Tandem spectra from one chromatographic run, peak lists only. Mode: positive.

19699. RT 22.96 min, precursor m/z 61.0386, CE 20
mz: 43.9817, 45.0322, 45.5060
intensity: 1000, 231, 231

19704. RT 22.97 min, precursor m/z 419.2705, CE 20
mz: 97.9342, 142.0548, 241.7580, 248.9064, 262.3169, 286.8736, 378.1947, 382.9385, 419.2709
intensity: 130, 130, 130, 348, 130, 130, 130, 652, 1000

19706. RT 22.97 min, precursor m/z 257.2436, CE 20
mz: 45.0327, 49.0357, 56.9644, 60.0014, 112.9003, 131.8699, 150.9701, 156.1350, 215.0376, 243.9968, 244.2375
intensity: 1000, 85, 330, 85, 85, 85, 406, 604, 85, 85, 85

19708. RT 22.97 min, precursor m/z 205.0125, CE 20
mz: 43.0114, 56.9406, 88.1028, 116.1075, 144.9600, 146.8147, 164.1162
intensity: 474, 1000, 474, 474, 474, 474, 474

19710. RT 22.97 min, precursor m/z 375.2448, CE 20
mz: 88.9278, 116.0448, 167.1869, 226.0775, 265.2653, 268.8281, 281.1154, 297.9000, 318.8149, 320.0059, 332.2444, 341.1035, 375.2432
intensity: 31, 31, 31, 31, 31, 97, 31, 52, 31, 31, 31, 31, 1000

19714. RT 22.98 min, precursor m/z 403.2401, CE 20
mz: 42.0632, 110.9879, 161.1178, 207.7980, 281.9220, 297.1925, 310.8392, 322.7479, 327.8187, 328.8838, 346.4188, 353.2152, 367.3315, 403.2379
intensity: 111, 111, 111, 111, 358, 111, 333, 1000, 111, 111, 111, 111, 395, 876

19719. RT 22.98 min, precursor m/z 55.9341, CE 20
mz: 48.4421, 53.4623, 55.9338
intensity: 82, 82, 1000

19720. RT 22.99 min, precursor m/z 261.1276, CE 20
mz: 47.0348, 55.9344, 69.9337, 71.9529, 123.1149, 158.8159, 168.7881
intensity: 184, 938, 837, 1000, 184, 204, 184

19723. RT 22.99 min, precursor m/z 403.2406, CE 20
mz: 56.9275, 74.0474, 93.9562, 130.0891, 136.0648, 167.1707, 183.2355, 207.0736, 246.1646, 247.7824, 257.9996, 271.8382, 281.3052, 403.2410
intensity: 66, 66, 66, 66, 66, 66, 66, 66, 66, 66, 66, 66, 66, 1000

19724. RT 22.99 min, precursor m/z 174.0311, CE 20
mz: 45.2624, 55.9320, 58.1939, 60.6361, 61.5699, 62.6102, 63.5689, 78.9084, 110.4554, 141.0226
intensity: 110, 1000, 110, 110, 110, 110, 110, 110, 110, 110

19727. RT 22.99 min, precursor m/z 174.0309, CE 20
mz: 57.6198, 71.2225, 97.0868, 116.6280, 123.4081, 127.8366, 145.5529, 158.5585
intensity: 1000, 1000, 1000, 1000, 1000, 1000, 1000, 1000

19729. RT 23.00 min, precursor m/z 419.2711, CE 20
mz: 88.9545, 102.0531, 123.1146, 148.1125, 164.0985, 195.8139, 207.0917, 209.0985, 223.0463, 291.9625, 306.3718, 306.7240, 316.0370, 419.2724
intensity: 87, 490, 346, 87, 289, 87, 87, 442, 87, 202, 87, 87, 87, 1000

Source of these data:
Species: Homo sapiens
Acquired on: Bruker TIMS tof MS
Material: urine
Extract: FASP filtrate
Run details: sample source: Urine; chromatography: Reversed phase; Bruker Intensity Solo 1.8 C18-2 (2.1 × 100 mm 1.8 μm 90 Å); factor: Metabolite peak Area
Data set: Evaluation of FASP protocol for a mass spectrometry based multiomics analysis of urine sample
